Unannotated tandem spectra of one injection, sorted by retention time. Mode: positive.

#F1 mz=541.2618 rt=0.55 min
Tall at m/z 541.2613.
Short at m/z 89.0520,142.9786,207.1280,329.9727,339.9902,481.2627,491.1434,518.6911,539.2574.

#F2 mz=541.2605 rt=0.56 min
Tall at m/z 541.2629.
Medium at m/z 539.2652.
Short at m/z 115.0046,116.0752,207.0553,371.4022,481.2607,482.2751,497.2251,539.2059.

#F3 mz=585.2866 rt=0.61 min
Tall at m/z 585.2878.
Medium at m/z 583.2935.
Short at m/z 241.9833,253.0491,294.8820,304.1112,329.8525,359.9898,385.0618,540.4615.

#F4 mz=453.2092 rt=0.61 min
Tall at m/z 453.2090.
Medium at m/z 393.2004,451.2152.
Short at m/z 87.0405,89.0597,239.0905,240.0905,259.0255,278.0320,395.1921.

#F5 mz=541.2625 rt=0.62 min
Tall at m/z 541.2629.
Medium at m/z 539.2673.
Short at m/z 275.0005,312.1318,402.0377,409.1119,459.0216,481.2844,497.2319,539.1775.

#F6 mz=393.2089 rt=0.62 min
Tall at m/z 393.2103.
Medium at m/z 149.0216.
Short at m/z 151.0184,152.9795,162.0641,208.0880,311.1674,347.1842,349.1832,391.2080.

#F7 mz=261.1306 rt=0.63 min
Tall at m/z 261.1313.
Medium at m/z 86.0937,101.0584,112.9884,129.0715,137.0410,146.0921,156.1007,158.1153,222.0759.

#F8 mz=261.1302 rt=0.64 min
Tall at m/z 261.1341.
Medium at m/z 128.0646,130.0881,146.0692,152.0288,164.0402,176.1833,216.0347,232.0782,244.9519.

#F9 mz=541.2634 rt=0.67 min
Tall at m/z 541.2597.
Medium at m/z 539.2660.
Short at m/z 136.0440,191.9954,203.0285,213.1055,347.0328,390.3668,482.2632,523.2154.

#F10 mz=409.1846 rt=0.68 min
Tall at m/z 409.1803.
Medium at m/z 210.0589,213.0708,236.8682,247.1281,323.0197,339.2223,349.1744,407.1336,407.1935.

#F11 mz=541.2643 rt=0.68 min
Tall at m/z 541.2664.
Medium at m/z 481.2748,539.2654.
Short at m/z 189.9645,225.0514,236.9279,348.3676,369.0848,499.9885,520.1832.

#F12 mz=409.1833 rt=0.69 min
Tall at m/z 409.1848.
Medium at m/z 407.2026.
Short at m/z 97.0966,237.0604,316.9622,350.1984,357.2236,363.2053,384.8262,407.1636.

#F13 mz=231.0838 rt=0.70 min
Tall at m/z 231.0839.
Medium at m/z 85.0988,134.9869,139.0847,139.9794,140.1158,166.0878,170.1143,184.1078,212.1308.

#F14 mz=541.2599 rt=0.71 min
Tall at m/z 541.2615.
Medium at m/z 539.2704.
Short at m/z 133.0644,170.0762,355.9610,461.0828,482.2493,497.2211,519.0260,538.2995.

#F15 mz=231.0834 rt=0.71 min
Tall at m/z 231.0837.
Medium at m/z 84.0804,86.0976,100.0721,114.0885,128.0665,155.0965,158.9951,185.1266,195.0596.

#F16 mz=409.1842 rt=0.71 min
Tall at m/z 409.1819.
Medium at m/z 79.0548,305.0538,337.0557,357.2269,407.1854.
Short at m/z 95.0904,168.0760,186.0198,243.1492.

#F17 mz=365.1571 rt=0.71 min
Tall at m/z 363.1652,365.1586.
Medium at m/z 128.1074,155.0460,157.0795,208.0896,217.0825,249.0517,277.0357,337.2019.

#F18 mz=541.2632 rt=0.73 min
Tall at m/z 541.2631.
Medium at m/z 481.2669,539.2715.
Short at m/z 218.1228,287.0782,303.0058,328.0307,409.0879,435.0882,501.2135.

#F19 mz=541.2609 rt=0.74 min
Tall at m/z 541.2617.
Medium at m/z 539.2699.
Short at m/z 133.8916,182.0556,335.1811,346.1087,375.1140,377.1075,474.0330,538.8126.

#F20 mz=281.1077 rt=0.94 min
Tall at m/z 123.0775,279.0911,281.1062.
Medium at m/z 136.0739,154.0425,228.1012,239.0354,240.0355,252.0912,258.0797.

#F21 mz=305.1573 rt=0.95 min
Tall at m/z 305.1576.
Medium at m/z 96.9958,100.0775,124.1210,187.1452,199.1689,207.9279,227.0158,239.9638,303.1454.

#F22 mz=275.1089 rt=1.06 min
Tall at m/z 275.1084.
Medium at m/z 136.9773,163.0872,197.0986,202.0654,211.8906,229.9964,233.9346,251.0136,256.0709.

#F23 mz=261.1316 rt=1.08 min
Tall at m/z 261.1310.
Medium at m/z 128.0023,259.1216.
Short at m/z 86.0895,118.9424,182.0684,183.1723,186.0940,198.8880,248.9434.

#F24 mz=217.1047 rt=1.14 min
Tall at m/z 217.1017.
Medium at m/z 109.1015,134.9945,143.0846,154.1212,174.9510,174.9708,183.0600,194.9925,201.0766.

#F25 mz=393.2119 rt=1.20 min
Tall at m/z 149.0225,347.1907,393.2077.
Medium at m/z 153.0150,199.1680,206.1207,223.0636,243.0680,318.8672,329.1736.

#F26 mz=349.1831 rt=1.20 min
Tall at m/z 349.1847.
Medium at m/z 82.0721,127.0768,182.0795,185.0110,193.0280,209.9745,216.9498,285.1888,342.2431.

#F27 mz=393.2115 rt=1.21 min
Tall at m/z 347.1786,393.2094.
Medium at m/z 121.0264,123.0455,148.0793,149.0233,155.0165,193.0307,329.1671,365.0026.

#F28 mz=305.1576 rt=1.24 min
Tall at m/z 305.1559.
Medium at m/z 113.0581,136.0610,182.0811,231.0602,231.8964,264.9991,281.9163,297.3617,303.1463.

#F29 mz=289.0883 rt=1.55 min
Tall at m/z 289.0922.
Medium at m/z 85.0619,108.0496,121.0665,124.0734,153.1385,256.9421,271.1281,278.8831,282.0158.

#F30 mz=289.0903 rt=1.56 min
Tall at m/z 289.0909.
Medium at m/z 128.1092,145.9835,173.1241,176.0722,176.9795,201.1012,224.0708,248.9948,259.2950.

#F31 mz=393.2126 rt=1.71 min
Tall at m/z 347.1919,393.2092.
Medium at m/z 87.0434,136.0734,149.0226,155.0175,167.0180,327.1689,328.2060,331.2110.

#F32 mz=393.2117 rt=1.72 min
Tall at m/z 84.0803,121.0378,149.0229,178.9859,180.9932,189.0348,232.0612,327.1576,347.1915,365.2037.

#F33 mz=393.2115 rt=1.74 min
Tall at m/z 393.2080.
Medium at m/z 149.0218,227.9391,325.1526,325.1976,327.1747,329.1831,347.1880,373.1978,377.9313.

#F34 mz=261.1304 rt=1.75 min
Tall at m/z 261.1334.
Medium at m/z 114.0964,194.9492,196.0014,200.1817,212.9534,214.0990,222.0147,242.0778,259.1193.

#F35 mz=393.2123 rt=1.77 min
Tall at m/z 149.0192,393.2078.
Medium at m/z 123.1152,170.0369,281.1656,296.9594,335.1730,341.3239,345.1965,347.1844.

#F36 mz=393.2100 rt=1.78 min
Tall at m/z 347.1855,393.2086.
Medium at m/z 149.0267,151.0053,193.9980,213.2029,308.8376,329.1694,352.2877,365.2148.

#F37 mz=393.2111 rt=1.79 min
Tall at m/z 347.1850,365.1972,393.2069.
Medium at m/z 107.0333,118.9219,149.0073,329.0706,329.1790,348.1927,367.8365.

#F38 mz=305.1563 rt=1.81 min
Tall at m/z 305.1595.
Medium at m/z 100.0381,135.1225,190.0314,240.1029,262.8752,282.9256,283.1287,293.9610,303.1470.

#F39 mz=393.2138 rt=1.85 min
Tall at m/z 149.0206,205.2000,221.8992,229.1030,295.0000,324.3843,329.1829,339.2183,347.1902,365.1957.

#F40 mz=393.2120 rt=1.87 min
Tall at m/z 393.2085.
Medium at m/z 149.0686,205.0827,245.9490,252.0499,257.1239,322.9424,347.1915,357.1461,374.3334.

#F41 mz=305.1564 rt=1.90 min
Tall at m/z 305.1576.
Medium at m/z 120.0841,145.8717,175.0889,175.1485,229.1232,233.0388,277.9453,281.9101,283.8516.

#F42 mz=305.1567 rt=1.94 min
Tall at m/z 305.1587.
Medium at m/z 99.1028,144.0808,178.9996,222.9576,256.0419,270.9450,277.9626,282.8626,303.1393.

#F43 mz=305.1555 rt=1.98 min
Tall at m/z 305.1561.
Medium at m/z 84.0633,213.8907,241.1411,264.9167,265.0065,269.0797,270.9976,286.0485,303.1435.

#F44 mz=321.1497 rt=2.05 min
Tall at m/z 303.1438,319.1374,321.1526.
Medium at m/z 167.0872,171.1348,231.0839,256.1221,261.1324,286.9062,304.1420.

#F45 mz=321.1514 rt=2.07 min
Tall at m/z 303.1434,319.1359,321.1508.
Medium at m/z 136.0719,158.9930,182.0806,236.2103,275.2543,304.1421,319.2332.

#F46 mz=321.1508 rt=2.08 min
Tall at m/z 319.1344,321.1525.
Medium at m/z 81.0685,85.0105,133.1078,175.1480,199.1258,199.1716,237.0890,303.1501.

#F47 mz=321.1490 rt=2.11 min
Tall at m/z 303.1424,304.1439,319.1328,321.1524.
Medium at m/z 93.0674,131.0886,133.0636,151.9969,306.1557,308.9069.

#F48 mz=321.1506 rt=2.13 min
Tall at m/z 303.1458,319.1392,321.1476.
Medium at m/z 146.9986,161.0664,206.0353,221.0609,235.0572,238.0433,315.9276.

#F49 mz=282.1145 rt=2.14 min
Tall at m/z 110.0707,123.0786,124.0863.
Medium at m/z 89.0592,111.0736,133.0847,144.0483,221.1413,253.1098,254.1191.

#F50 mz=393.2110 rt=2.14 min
Tall at m/z 393.2075.
Medium at m/z 347.1859.
Short at m/z 81.0652,89.0586,138.0968,167.9772,168.0905,231.1011,325.1450,347.2152.

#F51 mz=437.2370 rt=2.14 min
Tall at m/z 437.2344.
Medium at m/z 159.1200,228.0649,278.8276,342.9922,379.2762,383.4661,390.0325,421.1821,435.1904.

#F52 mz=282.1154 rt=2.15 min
Tall at m/z 110.0706,123.0783,124.0861,221.1394.
Medium at m/z 89.0588,125.0893,133.0862,204.1099,253.1099,254.1103.

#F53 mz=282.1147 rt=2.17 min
Tall at m/z 110.0703,123.0781,124.0855.
Medium at m/z 89.0577,125.0864,137.0817,144.0466,221.1377,253.1086,254.1185.

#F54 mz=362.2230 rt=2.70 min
Tall at m/z 89.0589,102.0661,124.0796,133.0853,177.1109.
Medium at m/z 80.0533,87.0452,146.0923,155.0966,273.1119.

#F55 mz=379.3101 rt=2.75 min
Tall at m/z 81.0899,109.0929,135.0796,231.1617,273.1836,289.2177,325.2329,343.2434,343.2779,361.2958.

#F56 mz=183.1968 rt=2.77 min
Tall at m/z 156.1783,183.1976.
Medium at m/z 85.0870,157.1795.
Short at m/z 154.0835,155.8729,165.1740.

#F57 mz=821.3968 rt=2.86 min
Tall at m/z 231.1009,273.1118,357.1699,375.1801,393.1910.
Medium at m/z 249.1115,261.1115,291.1234,376.1843,394.1976.

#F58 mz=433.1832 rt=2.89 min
Tall at m/z 89.0591,133.0852,415.1728,431.2255,433.1844.
Medium at m/z 80.0541,102.0668,124.0800,177.1127,416.1746.

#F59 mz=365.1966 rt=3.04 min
Tall at m/z 167.1061,245.1183,261.1176,263.1257,273.1104,275.1276,313.1872,331.1898,349.2015,365.1973.

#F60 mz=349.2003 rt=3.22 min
Tall at m/z 99.0796,151.1099,181.0850,191.0707,211.1305,233.1153,263.1231,275.1287,333.2002,349.1957.

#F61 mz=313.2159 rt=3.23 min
Tall at m/z 295.2049,313.2166.
Medium at m/z 109.0642,119.0852,123.0804,141.0701,143.0860,145.1006,171.1174,271.2071.

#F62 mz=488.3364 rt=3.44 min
Tall at m/z 442.3315,488.3379.
Medium at m/z 107.0856,443.3306.
Short at m/z 119.0860,131.0836,435.1900,444.3376,470.2177,486.2325.

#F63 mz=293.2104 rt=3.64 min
Tall at m/z 95.0476,151.1112,275.1980,293.2137.
Medium at m/z 91.0541,93.0690,99.0789,141.0921,149.0962,223.1330.

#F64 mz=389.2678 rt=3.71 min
Tall at m/z 97.0634,109.0637,353.2460,371.2534,389.2693.
Medium at m/z 123.0805,133.0985,147.1153,211.1499,355.2633.

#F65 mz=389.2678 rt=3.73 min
Tall at m/z 97.0644,355.2624,389.2693.
Medium at m/z 109.0647,123.0779,147.1154,353.2469,371.2579,372.2615,373.2692.

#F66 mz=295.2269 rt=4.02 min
Tall at m/z 79.0532,83.0490,93.0668,99.0802,137.1330,175.1476,277.2127,278.2161,279.2297,295.2296.

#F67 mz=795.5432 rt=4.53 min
Tall at m/z 795.5452.
Short at m/z 89.0588,117.0883,253.1839,313.2141,373.2311,675.4548,694.4788,695.4700,716.5170.

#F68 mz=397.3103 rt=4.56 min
Tall at m/z 397.3129.
Medium at m/z 81.0688,99.0431,107.0839,109.0641,109.1003,123.0787,155.0698,379.2950,380.3049.

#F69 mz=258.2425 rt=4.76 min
Tall at m/z 230.2465,258.2416.
Medium at m/z 231.2454,240.2323.
Short at m/z 175.1790,177.1647,185.0581,200.1608,212.2344,241.2362.

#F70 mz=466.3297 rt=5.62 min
Tall at m/z 165.0899,294.3158,466.3297.
Medium at m/z 89.0574,98.9841,133.0836,295.3196,312.3260,392.2933,448.3197.

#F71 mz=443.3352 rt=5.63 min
Tall at m/z 165.0912,443.3345.
Short at m/z 89.0569,121.1004,123.1174,149.0950,166.0927,177.1660,219.1759,423.3664.

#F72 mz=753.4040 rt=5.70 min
Tall at m/z 751.5200,753.4036.
Medium at m/z 513.3177,573.3464,633.3646,693.3824,751.4305.
Short at m/z 453.2952,571.3609,694.3906.

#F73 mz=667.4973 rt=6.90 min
Tall at m/z 297.2778.
Medium at m/z 89.0585,133.0850,298.2805,665.4210.
Short at m/z 177.1095,283.2640,485.3608,545.3862,605.3930.

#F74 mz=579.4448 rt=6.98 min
Tall at m/z 297.2787.
Medium at m/z 89.0585,133.0851,298.2824,311.2928.
Short at m/z 177.1097,283.2612,299.2858,312.2968,577.4887.

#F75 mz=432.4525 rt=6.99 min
Tall at m/z 151.1071,414.4374.
Medium at m/z 150.0995,415.4430.
Short at m/z 99.0040,122.0981,135.1080,176.1210,177.1269,191.1462.

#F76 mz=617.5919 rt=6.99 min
Tall at m/z 615.5403,617.5919.
Short at m/z 89.0786,93.0886,95.1053,109.1252,135.1444,311.3618,315.3713,435.4413.

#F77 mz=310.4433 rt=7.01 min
Tall at m/z 81.1024,95.1257,109.1466,111.1304,114.1405,121.1537,133.1577,135.1789,159.1821,211.2379.

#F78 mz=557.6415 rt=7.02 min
Tall at m/z 557.6403.
Medium at m/z 83.1199,133.1446.
Short at m/z 81.1021,89.0974,95.1244,109.1465,147.1789,165.1569,177.1896.

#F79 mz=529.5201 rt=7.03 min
Tall at m/z 529.5204.
Medium at m/z 311.3609.
Short at m/z 89.0780,95.1064,133.1137,144.1072,166.1247,289.3519,312.3665,527.4715.

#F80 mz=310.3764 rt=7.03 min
Tall at m/z 95.1039,310.3750.
Medium at m/z 81.0865,83.1007,109.1221,111.1043,111.1414,175.1865,275.3286,293.3430.

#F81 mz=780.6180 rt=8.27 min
Tall at m/z 171.1376,227.2001,283.2631,780.6206.
Medium at m/z 117.0893,199.1701,228.2038,255.2321,284.2677.
Short at m/z 172.1422.

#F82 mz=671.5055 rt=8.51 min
Tall at m/z 671.5062.
Medium at m/z 669.4888.
Short at m/z 117.0914,255.2319,283.2589,311.2936,331.1710,367.3528,368.3606,414.3003.

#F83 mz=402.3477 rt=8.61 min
Tall at m/z 137.0594,177.0902,402.3484.
Medium at m/z 136.0514,138.0656,150.0673.
Short at m/z 121.0655,149.0942,163.0732,178.0963.

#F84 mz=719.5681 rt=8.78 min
Tall at m/z 227.2003,255.2318.
Medium at m/z 228.2043,256.2357.
Short at m/z 199.1687,257.2417,283.2623.

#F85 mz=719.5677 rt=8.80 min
Tall at m/z 227.2005,255.2317.
Medium at m/z 199.1695,228.2043,256.2350,283.2634.
Short at m/z 95.0836,229.2029,257.2350,284.2660.

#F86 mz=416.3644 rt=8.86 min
Tall at m/z 151.0747,416.3649.
Medium at m/z 122.0714,123.0795,150.0672,152.0795,177.0916,191.1061.
Short at m/z 135.0787,205.1227.

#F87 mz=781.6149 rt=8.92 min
Tall at m/z 781.6158.
Short at m/z 115.1111,117.0893,175.1325,283.2623,284.2674,285.2713,525.3784,777.6633,778.6716.

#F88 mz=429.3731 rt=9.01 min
Tall at m/z 165.0910,429.3741.
Medium at m/z 163.1124,177.0909,203.1046,205.1221,219.1384,427.3914.
Short at m/z 137.0968,149.0949.

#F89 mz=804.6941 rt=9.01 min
Tall at m/z 283.2634,804.6954.
Medium at m/z 214.1452,255.2345,284.2658,309.2818,800.5685,801.5839,802.6051.
Short at m/z 156.1005.

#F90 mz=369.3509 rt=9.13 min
Tall at m/z 81.0687,97.1015,121.1022,123.1153,147.1161,159.1148,161.1321,201.1643,369.3536.
Medium at m/z 109.0977.

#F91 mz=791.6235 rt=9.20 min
Tall at m/z 227.2000,255.2308,283.2629.
Medium at m/z 199.1701,228.2027,256.2294,284.2647,311.2940.
Short at m/z 285.2702,312.2981.

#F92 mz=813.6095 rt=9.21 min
Tall at m/z 813.6077.
Medium at m/z 311.2951.
Short at m/z 227.2009,228.2036,283.2607,284.2709,309.2789,312.2976,809.6582,810.6604.

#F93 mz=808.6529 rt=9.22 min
Tall at m/z 199.1706,227.1998,255.2312,283.2639,284.2683,311.2941,808.6570.
Medium at m/z 228.2034,229.2077,309.2769.

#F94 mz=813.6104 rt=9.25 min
Tall at m/z 311.2937,813.6058.
Medium at m/z 227.2019,283.2636,309.2790,312.2982.
Short at m/z 165.1630,228.2024,313.3010,809.6752.

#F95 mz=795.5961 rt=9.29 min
Tall at m/z 795.5959.
Medium at m/z 227.2025,283.2649,792.6575,793.4845,793.6742.
Short at m/z 199.1680,310.2829,791.5422,792.5530.

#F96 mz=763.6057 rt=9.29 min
Tall at m/z 763.6044.
Medium at m/z 199.1665,227.1973,255.2307,283.2671,309.2759,311.2912.
Short at m/z 284.2625,310.2846,312.2975.

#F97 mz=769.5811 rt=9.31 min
Tall at m/z 309.2787,769.5779.
Medium at m/z 227.2003,310.2800,311.2971.
Short at m/z 87.0423,123.1177,765.5968,765.6474,766.6265.

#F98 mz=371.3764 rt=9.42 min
Tall at m/z 81.0712,95.0873,109.1017,135.1191,149.1350,163.1546,371.3753.
Medium at m/z 97.1021,151.1497,207.2150.

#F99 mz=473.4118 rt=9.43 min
Tall at m/z 165.0952,207.1065.
Medium at m/z 97.1042,98.9847,111.1176,149.0989,153.0954,195.1083,208.1134,473.4076.

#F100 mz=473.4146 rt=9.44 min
Tall at m/z 165.0961,207.1080.
Medium at m/z 83.0872,97.1053,98.9879,137.0994,149.0994,209.1160,431.4031,473.4169.

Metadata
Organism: Homo sapiens
Instrument: maXis
Extract: 90% ethanol
Material: feces (swab extract)
Project: AMG 500 09202016
Accession: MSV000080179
